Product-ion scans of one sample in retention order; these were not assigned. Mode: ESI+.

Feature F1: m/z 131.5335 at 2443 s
62.930	13.4;
86.097	5.5;
88.005	45.6;
90.904	10.1;
97.010	100.0;
106.015	16.9;
115.964	13.5;
116.972	6.9;
121.966	16.8

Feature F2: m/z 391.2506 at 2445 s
57.071	25.0;
71.086	25.7;
85.066	4.2;
88.970	10.7;
130.980	17.8;
148.990	78.9;
149.023	100.0;
167.001	54.1;
167.034	8.3

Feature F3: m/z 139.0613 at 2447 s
57.936	23.6;
69.045	32.6;
111.067	5.9;
115.964	25.2;
116.972	100.0;
139.061	44.5

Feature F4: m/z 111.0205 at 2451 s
88.005	48.3;
97.010	100.0;
106.015	17.2;
111.021	4.7

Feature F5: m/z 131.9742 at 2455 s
62.930	17.0;
86.097	5.7;
88.005	44.8;
89.002	27.8;
90.904	10.6;
97.010	100.0;
98.008	44.3;
100.025	5.0;
106.015	17.9;
107.013	9.2;
115.964	15.5;
116.972	5.7;
117.960	9.6;
118.035	4.5;
121.966	18.9

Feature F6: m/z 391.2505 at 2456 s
57.071	18.0;
71.086	25.2;
130.980	8.7;
148.990	49.9;
149.023	100.0;
167.001	32.8;
167.034	8.5

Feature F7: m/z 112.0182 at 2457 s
89.002	44.8;
97.010	4.9;
98.008	100.0;
107.013	21.8

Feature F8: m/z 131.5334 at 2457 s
62.930	13.1;
79.000	5.1;
88.005	45.4;
90.904	7.4;
97.010	100.0;
106.015	23.4;
115.964	14.6;
121.966	15.9

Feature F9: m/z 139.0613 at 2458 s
57.936	24.1;
69.046	40.6;
115.964	26.0;
116.972	100.0;
139.061	47.6

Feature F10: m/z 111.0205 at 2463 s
78.995	4.2;
88.005	51.9;
97.010	100.0;
106.015	22.0;
111.021	5.5

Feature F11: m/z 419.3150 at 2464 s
57.071	54.8;
71.086	100.0;
85.102	46.6;
88.903	5.8;
91.964	7.0;
104.996	5.4;
142.116	6.1;
149.023	79.3;
228.247	7.0;
237.294	6.4;
313.740	6.7

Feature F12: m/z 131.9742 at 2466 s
62.930	14.5;
88.005	39.8;
89.003	16.5;
90.904	6.5;
97.010	100.0;
98.008	41.2;
106.015	14.6;
107.013	4.7;
115.964	11.4;
116.972	7.6;
117.960	6.5;
121.966	16.8

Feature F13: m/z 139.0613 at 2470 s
57.936	25.3;
69.046	35.0;
111.067	7.3;
115.964	28.9;
116.972	100.0;
139.061	49.0

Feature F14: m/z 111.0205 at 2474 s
88.005	45.9;
97.010	100.0;
106.015	19.8;
111.021	4.9

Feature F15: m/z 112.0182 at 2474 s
89.002	39.7;
97.010	7.5;
98.008	100.0;
107.013	17.2

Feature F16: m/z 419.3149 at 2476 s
51.965	5.5;
57.071	48.5;
71.086	87.2;
85.102	54.0;
149.023	100.0;
158.989	6.1;
193.876	6.4;
270.336	6.9

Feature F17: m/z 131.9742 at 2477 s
62.930	13.9;
79.000	6.7;
79.997	4.0;
86.097	5.4;
88.005	43.2;
89.002	29.7;
97.010	100.0;
98.008	53.6;
106.015	18.3;
107.013	8.6;
115.964	13.3;
117.960	6.6;
121.966	19.9

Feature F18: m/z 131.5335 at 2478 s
62.930	16.8;
86.097	6.3;
88.005	49.6;
90.904	5.9;
97.010	100.0;
100.025	4.8;
106.015	22.3;
115.964	15.9;
116.972	5.2;
121.966	17.4

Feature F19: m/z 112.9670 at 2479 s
71.050	9.9;
71.930	71.5;
71.941	87.2;
72.938	20.8;
89.003	7.1;
89.952	20.2;
90.001	32.3;
90.949	16.5;
98.008	10.0;
99.006	100.0;
107.962	12.3;
108.012	30.9;
108.958	10.3

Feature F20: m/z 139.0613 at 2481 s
57.936	25.4;
69.046	36.5;
111.067	5.7;
115.964	25.0;
116.972	100.0;
139.061	46.9

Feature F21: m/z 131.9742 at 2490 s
62.930	13.0;
86.097	6.9;
88.005	48.8;
89.002	23.2;
90.904	6.1;
97.010	100.0;
98.008	51.2;
100.025	7.0;
106.015	19.6;
107.013	7.5;
115.964	17.6;
116.972	4.3;
117.960	4.7;
118.968	4.1;
121.966	21.0

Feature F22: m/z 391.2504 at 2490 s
57.071	18.3;
71.086	18.7;
148.990	27.8;
149.023	100.0;
167.000	20.9;
167.034	7.7

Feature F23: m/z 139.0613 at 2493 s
57.936	25.9;
69.045	38.1;
111.067	5.6;
115.964	22.0;
116.972	100.0;
139.061	46.4

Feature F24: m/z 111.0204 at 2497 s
88.005	48.6;
97.010	100.0;
106.015	18.3;
111.021	4.7

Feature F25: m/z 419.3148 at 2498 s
57.071	64.9;
65.033	5.5;
71.086	100.0;
85.102	57.3;
149.023	96.7;
191.831	7.5;
292.237	7.6

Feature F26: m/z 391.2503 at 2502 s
57.071	16.4;
71.086	18.2;
130.980	4.1;
148.990	30.6;
149.023	100.0;
167.000	16.5;
167.034	8.6

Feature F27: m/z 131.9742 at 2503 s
60.045	4.2;
62.930	25.1;
86.097	8.1;
88.005	47.0;
89.003	20.2;
90.904	11.1;
97.010	100.0;
98.008	45.7;
100.025	6.8;
106.015	17.6;
107.013	11.4;
115.964	16.2;
118.035	5.7;
121.967	26.7

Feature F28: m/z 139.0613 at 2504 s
57.936	24.3;
69.046	37.3;
111.067	5.4;
115.964	28.5;
116.972	100.0;
139.061	46.4

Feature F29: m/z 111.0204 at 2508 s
88.005	44.8;
97.010	100.0;
106.015	16.8;
111.021	4.4

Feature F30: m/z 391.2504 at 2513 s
57.071	19.1;
71.086	20.5;
148.990	31.1;
149.023	100.0;
167.001	19.0;
167.034	9.2

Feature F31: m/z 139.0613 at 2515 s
57.936	24.5;
69.046	38.3;
111.067	6.1;
115.964	26.4;
116.972	100.0;
139.061	43.3

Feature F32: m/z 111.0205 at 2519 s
88.005	50.0;
97.010	100.0;
106.015	20.7;
111.021	4.0

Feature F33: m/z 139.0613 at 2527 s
57.936	24.1;
69.046	42.0;
98.962	4.7;
111.067	5.2;
115.964	30.9;
116.972	100.0;
139.061	48.2

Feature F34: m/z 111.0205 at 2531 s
88.005	47.3;
97.010	100.0;
106.015	17.7;
111.021	4.3

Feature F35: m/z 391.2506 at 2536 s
57.071	13.1;
71.086	17.9;
148.990	24.1;
149.023	100.0;
167.001	14.9;
167.034	8.0

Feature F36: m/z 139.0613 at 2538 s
57.936	26.1;
69.046	17.8;
115.964	25.5;
116.972	100.0;
139.061	21.4

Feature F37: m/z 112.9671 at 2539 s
71.930	32.2;
71.941	100.0;
89.002	8.9;
89.951	32.0;
90.001	26.5;
90.948	6.2;
98.008	16.2;
99.006	69.5;
107.962	16.3;
108.011	17.5;
108.959	4.4;
112.967	6.1

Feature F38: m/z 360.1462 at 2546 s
57.071	7.1;
66.892	5.1;
99.893	5.9;
131.000	7.9;
168.980	10.6;
186.990	8.1;
196.974	79.6;
209.810	7.8;
214.984	100.0;
219.990	53.7;
235.027	13.1;
238.001	31.0;
247.026	12.2;
249.040	9.9;
251.018	6.4;
360.146	18.4

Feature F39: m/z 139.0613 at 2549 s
57.936	23.8;
69.046	38.6;
111.067	5.7;
115.964	27.1;
116.972	100.0;
139.061	47.3

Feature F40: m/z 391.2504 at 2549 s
57.071	15.0;
71.086	16.0;
148.990	25.5;
149.023	100.0;
167.001	19.7;
167.034	8.6

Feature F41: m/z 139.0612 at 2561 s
57.936	23.7;
69.046	36.1;
98.962	4.0;
111.067	4.9;
115.964	30.2;
116.972	100.0;
121.029	5.6;
139.061	39.6

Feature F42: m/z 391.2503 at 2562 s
57.071	15.4;
71.086	15.9;
130.980	4.1;
148.990	23.4;
149.023	100.0;
167.001	13.7;
167.034	7.9

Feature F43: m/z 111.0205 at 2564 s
78.995	4.3;
88.005	42.0;
97.010	100.0;
106.015	18.1;
111.021	4.5

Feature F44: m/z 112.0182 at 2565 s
89.003	40.1;
97.010	4.5;
98.008	100.0;
107.013	18.3

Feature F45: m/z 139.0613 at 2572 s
57.936	23.6;
69.046	51.9;
111.067	5.6;
115.964	22.3;
116.972	100.0;
121.029	4.1;
139.061	52.8

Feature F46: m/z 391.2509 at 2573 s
57.071	15.7;
71.086	17.1;
130.980	5.4;
148.990	24.6;
149.023	100.0;
167.001	16.7;
167.034	6.1

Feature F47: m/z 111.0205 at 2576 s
88.005	50.7;
97.010	100.0;
106.015	21.3;
111.021	4.9

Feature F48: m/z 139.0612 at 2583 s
57.936	28.1;
69.046	46.5;
98.962	4.9;
111.067	8.8;
112.051	4.1;
115.964	28.2;
116.972	100.0;
121.051	4.6;
139.061	56.7

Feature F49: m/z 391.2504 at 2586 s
57.071	10.9;
71.086	12.6;
148.990	22.8;
149.023	100.0;
167.001	14.2;
167.034	10.2

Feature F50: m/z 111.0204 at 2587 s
88.005	47.3;
97.010	100.0;
106.015	20.1;
111.021	4.2

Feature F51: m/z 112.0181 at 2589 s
88.005	4.6;
89.002	50.6;
97.010	6.5;
98.008	100.0;
107.013	22.1

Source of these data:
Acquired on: Q Exactive
Sample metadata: run type: blank; method: iterative inclusion list acquisition
Project: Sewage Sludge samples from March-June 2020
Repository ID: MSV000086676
